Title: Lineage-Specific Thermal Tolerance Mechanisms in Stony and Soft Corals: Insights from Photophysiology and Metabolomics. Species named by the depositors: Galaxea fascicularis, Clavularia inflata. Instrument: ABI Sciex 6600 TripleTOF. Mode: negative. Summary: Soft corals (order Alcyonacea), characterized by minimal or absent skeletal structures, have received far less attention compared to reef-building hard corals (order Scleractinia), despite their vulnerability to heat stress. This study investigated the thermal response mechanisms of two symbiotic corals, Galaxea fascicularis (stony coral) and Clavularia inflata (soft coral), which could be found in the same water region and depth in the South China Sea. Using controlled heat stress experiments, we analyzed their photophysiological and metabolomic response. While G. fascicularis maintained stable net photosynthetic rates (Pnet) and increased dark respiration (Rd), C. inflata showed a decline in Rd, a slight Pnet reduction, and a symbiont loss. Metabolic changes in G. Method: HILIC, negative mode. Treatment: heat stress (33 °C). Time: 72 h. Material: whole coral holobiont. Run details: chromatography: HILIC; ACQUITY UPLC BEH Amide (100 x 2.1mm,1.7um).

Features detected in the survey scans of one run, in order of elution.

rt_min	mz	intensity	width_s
3.10	273.054	5.2e3	3
3.10	514.280	5.0e3	2
3.10	250.144	4.2e3	92
3.10	142.050	4.2e3	3
3.10	148.043	3.3e3	3
3.10	734.461	3.2e3	3
3.10	422.265	2.7e3	4
3.10	414.276	2.6e3	10
3.10	208.119	2.2e3	2
3.10	336.150	2.0e3	2
3.10	327.192	1.9e3	3
3.10	302.149	1.8e3	4
3.10	124.983	1.8e3	2
3.11	528.305	2.7e4	3
3.11	413.273	1.3e4	12
3.11	277.048	1.0e4	3
3.11	506.320	9.3e3	4
3.11	603.346	5.1e3	6
3.11	622.317	4.6e3	8
3.11	477.268	3.9e3	12
3.11	526.303	3.7e3	3
3.11	449.251	3.4e3	6
3.11	221.069	3.2e3	5
3.11	659.498	3.0e3	4
3.11	783.509	3.0e3	3
3.11	431.229	2.9e3	6
3.11	361.010	2.7e3	8
3.11	491.244	2.5e3	3
3.11	171.138	2.3e3	78
3.11	257.042	1.8e3	10
3.11	503.281	1.8e3	4
3.12	544.348	3.4e4	5
3.12	143.070	1.5e4	4
3.12	532.295	1.4e4	4
3.12	229.154	1.3e4	4
3.12	650.395	1.2e4	4
3.12	639.480	8.1e3	4
3.12	572.379	7.2e3	4
3.12	578.343	7.1e3	3
3.12	576.327	6.7e3	4
